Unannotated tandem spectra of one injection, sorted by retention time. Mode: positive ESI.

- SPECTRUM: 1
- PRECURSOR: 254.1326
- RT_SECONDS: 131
#Peak m/z	RelativeIntensity
77.060	4
87.048	18
89.061	58
103.041	59
104.042	5
119.071	4
121.047	4
121.086	31
122.938	3
131.073	14
133.086	49
134.089	4
135.946	3
147.067	16
151.097	4
177.111	6
195.121	6
207.084	4
207.126	31
209.095	3
211.935	4
221.141	4
231.936	6
235.122	9
235.924	4
239.100	6
239.148	100
240.072	4
//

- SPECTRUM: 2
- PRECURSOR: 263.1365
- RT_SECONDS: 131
#Peak m/z	RelativeIntensity
121.951	2
163.033	3
167.083	3
187.079	2
206.049	3
207.101	4
225.019	2
226.186	3
237.019	2
238.941	3
261.132	100
263.136	37
//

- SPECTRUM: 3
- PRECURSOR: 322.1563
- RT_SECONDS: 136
#Peak m/z	RelativeIntensity
125.070	5
141.003	7
162.057	6
174.112	5
182.085	7
194.049	4
202.996	7
205.870	4
222.782	9
233.874	5
277.893	8
294.990	6
295.100	8
297.867	6
303.042	5
303.144	100
304.143	6
305.150	5
310.894	4
320.138	4
322.158	30
//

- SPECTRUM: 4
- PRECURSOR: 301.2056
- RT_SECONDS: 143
#Peak m/z	RelativeIntensity
89.061	27
133.087	29
134.093	2
177.112	11
195.123	3
283.176	100
284.181	8
285.180	3
//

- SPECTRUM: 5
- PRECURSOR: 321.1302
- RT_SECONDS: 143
#Peak m/z	RelativeIntensity
261.134	11
271.926	2
319.137	100
321.131	26
//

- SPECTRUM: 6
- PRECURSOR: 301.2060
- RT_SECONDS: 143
#Peak m/z	RelativeIntensity
89.062	27
133.087	27
177.113	18
195.125	2
239.149	4
283.176	100
284.179	14
//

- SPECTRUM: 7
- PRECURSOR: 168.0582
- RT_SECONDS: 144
#Peak m/z	RelativeIntensity
84.058	4
91.056	5
95.028	9
97.066	7
102.971	9
125.986	16
126.045	30
127.052	7
133.025	5
134.971	5
139.052	39
139.983	5
143.942	7
145.997	5
146.041	12
148.054	6
160.974	8
163.033	5
168.055	100
//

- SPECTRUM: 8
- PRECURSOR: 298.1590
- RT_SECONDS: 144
#Peak m/z	RelativeIntensity
87.045	10
89.061	35
97.104	3
103.040	32
107.071	3
131.070	10
133.087	32
147.065	12
163.099	7
165.120	2
175.098	9
177.113	18
191.093	6
195.124	3
207.121	4
221.137	3
239.149	2
251.153	8
252.155	2
279.149	3
283.176	100
298.161	2
//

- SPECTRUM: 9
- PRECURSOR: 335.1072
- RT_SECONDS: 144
#Peak m/z	RelativeIntensity
123.021	3
129.022	2
133.016	3
161.108	2
189.043	2
207.056	6
209.095	3
221.067	2
227.084	2
233.065	2
237.088	2
250.098	3
253.093	4
275.113	9
277.126	5
293.071	2
305.035	2
306.092	2
329.027	3
333.116	100
335.106	37
//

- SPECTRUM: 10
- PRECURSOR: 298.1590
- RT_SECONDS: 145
#Peak m/z	RelativeIntensity
77.062	6
87.046	8
89.061	82
103.040	49
104.043	6
131.074	15
133.087	40
134.093	6
136.062	6
147.059	11
147.122	9
163.096	9
175.044	7
175.098	19
176.956	7
177.117	39
178.080	6
178.112	6
183.089	5
191.098	8
195.122	6
221.145	6
251.145	11
253.129	6
269.168	6
279.138	14
283.175	100
298.162	8
//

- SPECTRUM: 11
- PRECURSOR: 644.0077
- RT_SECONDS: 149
#Peak m/z	RelativeIntensity
80.950	7
101.062	8
248.124	14
314.682	7
340.091	7
349.040	7
368.179	7
383.106	7
388.923	11
426.659	7
439.245	8
441.978	8
446.973	6
451.183	7
454.958	8
466.746	6
477.272	10
537.039	10
538.047	6
564.153	7
570.578	12
574.630	8
576.955	7
607.029	7
607.234	9
616.840	7
619.882	13
644.014	100
//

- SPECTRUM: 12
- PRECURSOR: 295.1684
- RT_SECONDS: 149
#Peak m/z	RelativeIntensity
81.070	10
102.063	9
140.144	9
153.951	6
164.090	7
195.111	19
196.118	7
196.157	8
205.057	7
209.006	7
247.112	12
260.042	15
275.833	13
276.884	7
279.141	7
295.165	100
//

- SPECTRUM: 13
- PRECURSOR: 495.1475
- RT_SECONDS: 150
#Peak m/z	RelativeIntensity
140.996	7
151.035	3
175.114	6
215.003	5
223.012	4
247.163	5
295.844	7
320.955	4
321.116	4
326.016	6
343.112	4
357.165	4
375.195	15
405.922	5
412.900	6
431.045	6
438.127	3
452.185	7
453.049	4
456.081	4
469.185	4
482.817	3
495.149	100
//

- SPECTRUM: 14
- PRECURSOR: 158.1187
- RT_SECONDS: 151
#Peak m/z	RelativeIntensity
97.064	4
102.975	8
106.993	31
115.958	5
116.981	6
124.996	7
131.056	11
132.992	6
133.974	5
134.063	6
134.990	4
143.040	8
145.938	5
150.028	5
153.961	10
158.119	100
//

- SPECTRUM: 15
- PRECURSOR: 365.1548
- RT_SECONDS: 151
#Peak m/z	RelativeIntensity
110.977	5
174.005	4
187.051	7
194.989	11
227.000	7
235.076	6
237.113	4
256.985	7
263.967	5
272.018	5
277.098	10
287.041	5
302.869	6
305.047	5
307.155	4
317.041	6
329.073	4
338.915	4
342.223	4
344.396	6
346.824	6
348.311	6
361.897	5
362.778	5
363.026	5
363.164	52
365.157	100
//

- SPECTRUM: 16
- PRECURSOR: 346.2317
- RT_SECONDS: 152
#Peak m/z	RelativeIntensity
89.062	34
90.066	4
131.069	2
133.087	34
134.090	2
177.112	20
178.118	2
221.141	4
239.146	3
283.176	3
327.201	100
328.205	28
329.207	7
344.228	6
//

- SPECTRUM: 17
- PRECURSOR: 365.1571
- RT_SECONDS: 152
#Peak m/z	RelativeIntensity
233.070	3
305.159	10
363.162	100
365.157	70
//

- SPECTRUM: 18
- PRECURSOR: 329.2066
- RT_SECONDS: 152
#Peak m/z	RelativeIntensity
87.046	4
89.061	100
90.065	5
131.070	2
133.087	97
134.090	13
135.091	3
151.096	3
177.112	42
178.117	5
221.139	11
222.138	2
239.149	10
283.177	8
284.183	3
309.190	3
327.202	87
329.207	5
//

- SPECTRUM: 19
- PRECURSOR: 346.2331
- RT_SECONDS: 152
#Peak m/z	RelativeIntensity
89.062	44
90.066	3
133.087	42
134.091	3
177.114	18
178.116	3
221.138	3
239.149	5
283.177	3
327.202	100
328.203	36
329.207	4
344.226	7
//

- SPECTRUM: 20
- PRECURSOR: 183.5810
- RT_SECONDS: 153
#Peak m/z	RelativeIntensity
100.991	12
113.962	6
117.032	7
118.949	6
126.046	6
128.043	7
138.046	9
139.053	6
141.941	5
141.963	18
142.047	6
145.017	5
159.975	5
161.066	100
163.029	15
165.127	6
168.095	4
181.038	6
//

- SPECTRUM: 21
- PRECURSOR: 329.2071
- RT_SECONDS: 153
#Peak m/z	RelativeIntensity
87.051	3
89.061	99
90.065	8
131.067	3
133.064	2
133.087	100
134.090	13
143.978	2
177.112	36
178.116	4
195.124	2
209.042	3
221.144	6
222.142	3
239.149	11
274.926	3
283.176	3
327.123	2
327.201	92
329.203	4
//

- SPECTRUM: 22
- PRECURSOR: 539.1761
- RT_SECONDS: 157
#Peak m/z	RelativeIntensity
106.075	8
107.083	9
120.075	8
171.061	6
195.110	7
206.983	9
209.050	8
219.147	7
292.092	6
297.108	5
341.067	6
349.021	7
356.961	10
359.340	6
359.845	7
373.067	7
386.908	9
419.226	16
437.241	7
439.231	6
440.233	7
441.968	10
450.011	7
454.214	6
499.861	7
502.204	6
537.157	6
539.169	100
//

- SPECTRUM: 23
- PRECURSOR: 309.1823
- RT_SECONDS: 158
#Peak m/z	RelativeIntensity
113.025	9
121.077	6
140.145	7
194.094	12
209.136	16
210.136	7
214.092	5
227.064	6
245.004	10
259.120	5
289.905	5
307.167	7
309.182	100
//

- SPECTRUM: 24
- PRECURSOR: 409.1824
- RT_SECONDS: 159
#Peak m/z	RelativeIntensity
164.920	3
179.088	2
273.884	3
308.050	2
312.105	4
335.821	2
336.991	3
342.965	2
351.087	2
356.931	2
359.255	2
365.052	5
366.165	3
369.218	3
379.801	2
407.190	45
409.186	100
//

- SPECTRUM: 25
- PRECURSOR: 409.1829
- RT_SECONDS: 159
#Peak m/z	RelativeIntensity
167.037	2
175.147	2
233.072	3
248.148	2
251.076	2
261.135	2
287.035	2
294.171	2
318.904	2
323.885	2
327.023	2
336.030	2
348.071	2
349.182	12
407.084	2
407.189	85
409.184	100
//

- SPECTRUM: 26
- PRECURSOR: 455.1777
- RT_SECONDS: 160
#Peak m/z	RelativeIntensity
103.041	8
131.072	6
149.101	5
168.140	12
168.947	7
171.033	6
233.070	10
234.080	12
241.080	7
251.079	14
259.086	15
268.975	9
277.094	12
281.790	8
321.143	12
333.969	7
342.134	8
347.195	6
387.717	8
393.223	7
394.146	9
394.212	6
408.081	7
409.177	100
410.181	20
411.714	12
453.207	8
453.233	13
//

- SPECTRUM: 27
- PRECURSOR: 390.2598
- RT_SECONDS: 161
#Peak m/z	RelativeIntensity
89.062	38
133.087	35
134.091	2
177.113	18
178.116	3
221.138	5
265.163	2
283.176	3
327.204	3
371.228	100
372.231	25
373.237	5
388.255	15
//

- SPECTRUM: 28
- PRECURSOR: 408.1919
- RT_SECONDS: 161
#Peak m/z	RelativeIntensity
349.184	69
350.189	11
351.186	4
408.193	100
//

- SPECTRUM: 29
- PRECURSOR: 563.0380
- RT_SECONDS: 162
#Peak m/z	RelativeIntensity
156.016	3
271.025	3
271.999	2
293.014	100
293.132	2
294.013	16
295.012	10
311.021	3
345.001	2
363.012	3
481.259	8
544.776	2
//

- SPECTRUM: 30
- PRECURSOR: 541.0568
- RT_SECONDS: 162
#Peak m/z	RelativeIntensity
92.051	2
108.046	3
116.027	3
156.012	37
157.015	5
158.010	2
271.033	100
272.033	13
273.031	5
//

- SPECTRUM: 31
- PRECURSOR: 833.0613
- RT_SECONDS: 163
#Peak m/z	RelativeIntensity
293.015	100
294.016	10
295.010	11
311.023	4
563.043	17
564.039	6
565.028	4
//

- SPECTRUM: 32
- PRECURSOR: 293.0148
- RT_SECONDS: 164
#Peak m/z	RelativeIntensity
132.970	7
156.015	8
167.085	7
168.065	8
169.101	5
176.892	7
193.141	9
222.942	7
233.039	8
269.145	7
293.017	100
//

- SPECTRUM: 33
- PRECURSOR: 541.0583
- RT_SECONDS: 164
#Peak m/z	RelativeIntensity
89.059	9
108.038	5
156.012	48
203.063	6
205.009	6
228.953	6
270.058	7
270.186	6
271.034	100
272.035	12
273.035	12
273.115	5
350.936	8
351.827	5
371.965	5
379.035	7
385.938	7
395.180	5
408.044	7
412.030	7
417.071	7
423.329	5
459.263	8
459.297	7
462.138	5
469.950	6
494.090	6
525.348	5
//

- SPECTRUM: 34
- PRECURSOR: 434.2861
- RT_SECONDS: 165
#Peak m/z	RelativeIntensity
89.062	31
133.087	37
134.089	3
177.113	19
221.139	6
265.165	3
327.200	3
371.227	4
415.254	100
416.257	25
417.258	5
432.280	33
434.285	2
//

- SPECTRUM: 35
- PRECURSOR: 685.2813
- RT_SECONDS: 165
#Peak m/z	RelativeIntensity
89.062	5
133.088	26
156.005	6
177.108	9
207.054	5
214.053	5
221.143	6
236.109	5
246.064	7
271.035	11
283.176	6
339.220	5
374.108	6
406.971	5
415.250	100
416.259	21
442.472	5
462.126	6
475.512	6
495.223	8
517.003	5
517.130	8
577.952	6
594.038	6
594.926	6
639.202	6
683.168	6
685.274	10
//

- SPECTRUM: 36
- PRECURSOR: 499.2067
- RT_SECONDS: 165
#Peak m/z	RelativeIntensity
145.015	7
145.063	5
157.917	4
161.004	4
163.025	5
172.047	5
189.044	12
207.060	7
224.089	3
225.112	4
233.075	9
237.009	4
251.076	6
266.983	6
277.093	16
297.146	4
358.054	5
368.919	4
409.174	9
415.252	4
422.826	4
438.471	4
440.494	4
453.099	7
453.197	100
454.204	17
479.979	3
497.265	11
//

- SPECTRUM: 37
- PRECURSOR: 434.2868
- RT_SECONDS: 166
#Peak m/z	RelativeIntensity
89.061	30
133.087	37
134.091	2
177.113	21
221.139	6
265.163	3
327.204	3
371.229	3
415.254	100
416.257	24
417.260	5
432.280	35
434.286	2
//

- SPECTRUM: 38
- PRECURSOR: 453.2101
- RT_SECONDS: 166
#Peak m/z	RelativeIntensity
393.207	7
451.216	100
453.211	62
//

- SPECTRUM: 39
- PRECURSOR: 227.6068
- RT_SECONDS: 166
#Peak m/z	RelativeIntensity
89.058	7
100.992	5
101.995	6
126.046	7
139.053	11
145.018	22
148.057	14
159.028	5
161.064	41
162.963	7
163.026	16
163.061	9
163.936	6
181.037	5
181.949	6
183.078	66
184.045	6
186.953	7
189.042	37
205.091	100
206.103	6
207.054	40
209.068	6
209.120	9
210.984	12
215.062	7
221.068	5
225.064	10
//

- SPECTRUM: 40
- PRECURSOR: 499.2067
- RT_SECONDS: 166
#Peak m/z	RelativeIntensity
164.987	8
167.024	7
189.046	13
190.049	7
192.164	5
194.130	6
194.987	6
207.066	6
234.074	15
240.863	8
251.085	8
259.089	15
271.037	5
277.091	24
301.819	7
308.919	6
322.122	7
354.936	7
358.836	10
409.163	13
411.174	6
438.233	6
453.199	100
454.202	28
479.231	7
482.939	8
497.251	19
499.213	14
//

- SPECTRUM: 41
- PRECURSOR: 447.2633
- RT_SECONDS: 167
#Peak m/z	RelativeIntensity
87.046	6
89.062	35
103.040	50
121.084	2
131.070	4
133.087	29
147.069	7
163.096	4
175.096	4
177.112	8
191.090	6
207.123	2
219.123	2
221.139	10
235.120	6
279.148	3
327.201	3
341.182	2
383.222	3
386.216	4
393.207	10
411.228	3
412.228	3
429.233	100
430.236	37
431.234	2
447.265	9
//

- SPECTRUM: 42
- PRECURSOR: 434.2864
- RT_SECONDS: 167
#Peak m/z	RelativeIntensity
89.062	33
90.064	2
131.071	2
133.087	36
134.090	3
177.113	22
178.119	3
221.138	7
265.161	2
283.178	3
327.200	2
371.225	3
415.253	100
416.257	19
417.266	3
432.281	32
//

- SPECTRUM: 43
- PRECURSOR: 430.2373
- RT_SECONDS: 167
#Peak m/z	RelativeIntensity
87.046	5
89.062	42
103.040	19
131.073	3
133.087	39
134.092	4
147.066	3
177.113	20
191.091	2
221.138	5
235.118	3
309.188	2
371.228	5
415.254	100
416.261	9
430.239	3
//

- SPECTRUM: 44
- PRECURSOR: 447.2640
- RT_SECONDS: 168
#Peak m/z	RelativeIntensity
87.046	7
89.062	31
103.041	38
131.070	3
133.086	34
134.091	5
147.065	8
163.095	3
177.112	17
191.092	8
221.136	3
235.118	7
279.143	4
309.199	3
327.193	3
383.226	5
385.199	4
393.211	17
411.224	4
429.171	3
429.234	100
430.240	26
431.239	6
447.262	12
//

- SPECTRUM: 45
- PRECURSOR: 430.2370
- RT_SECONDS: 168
#Peak m/z	RelativeIntensity
87.046	13
89.061	46
103.041	24
107.071	3
131.073	5
133.088	41
147.065	5
175.093	4
177.113	31
191.095	2
221.140	7
265.162	6
279.142	2
327.210	3
371.226	4
384.231	2
385.215	2
415.179	4
415.253	100
416.253	8
430.240	4
//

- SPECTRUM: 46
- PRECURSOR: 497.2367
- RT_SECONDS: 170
#Peak m/z	RelativeIntensity
173.133	3
242.933	2
265.027	2
282.062	2
283.720	2
286.147	1
293.026	2
293.119	2
301.089	2
304.882	3
315.858	2
360.088	3
363.169	2
402.429	2
412.076	3
412.921	2
413.380	2
417.328	3
451.207	1
476.529	3
476.700	4
494.261	2
495.239	24
497.236	100
//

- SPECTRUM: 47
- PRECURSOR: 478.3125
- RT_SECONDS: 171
#Peak m/z	RelativeIntensity
87.046	3
89.062	48
131.073	2
133.087	46
134.091	3
177.113	24
178.117	2
221.138	8
265.165	3
309.191	2
371.224	3
415.255	4
459.280	100
460.284	25
461.284	5
476.306	50
478.309	2
//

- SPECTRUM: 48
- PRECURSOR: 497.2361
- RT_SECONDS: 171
#Peak m/z	RelativeIntensity
89.063	1
134.104	1
140.958	1
171.081	1
173.102	1
174.984	1
190.047	1
191.072	1
195.032	1
233.233	1
249.066	1
257.129	1
274.741	1
275.115	1
283.089	1
296.003	1
303.205	1
368.190	1
389.227	1
419.218	1
437.241	4
437.390	2
438.234	1
446.957	1
454.839	1
495.240	42
495.336	1
497.237	100
//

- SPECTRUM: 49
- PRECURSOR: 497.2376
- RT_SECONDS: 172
#Peak m/z	RelativeIntensity
437.238	12
438.240	3
495.242	100
497.238	12
//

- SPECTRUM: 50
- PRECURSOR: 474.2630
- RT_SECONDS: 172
#Peak m/z	RelativeIntensity
87.047	4
89.061	41
103.040	10
131.072	3
133.087	45
175.097	3
177.113	27
178.118	3
221.140	8
265.164	2
309.190	3
353.215	2
371.228	3
415.251	2
459.280	100
460.282	17
474.262	2
//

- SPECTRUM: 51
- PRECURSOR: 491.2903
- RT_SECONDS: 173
#Peak m/z	RelativeIntensity
87.047	9
89.061	22
90.066	4
103.040	45
119.072	3
121.085	4
131.070	7
133.087	25
134.089	3
147.063	6
177.111	15
191.093	11
221.136	6
235.121	10
265.162	3
279.146	6
309.191	3
367.194	4
371.229	3
411.224	4
429.223	6
437.238	29
438.245	2
455.250	4
473.259	100
474.260	22
475.255	4
491.289	24
//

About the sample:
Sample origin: Homo sapiens
Instrument: maXis impact HD
Run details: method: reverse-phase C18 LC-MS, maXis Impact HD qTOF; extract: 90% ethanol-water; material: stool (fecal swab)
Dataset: American Gut Phase 1 - Metabolomics
Accession: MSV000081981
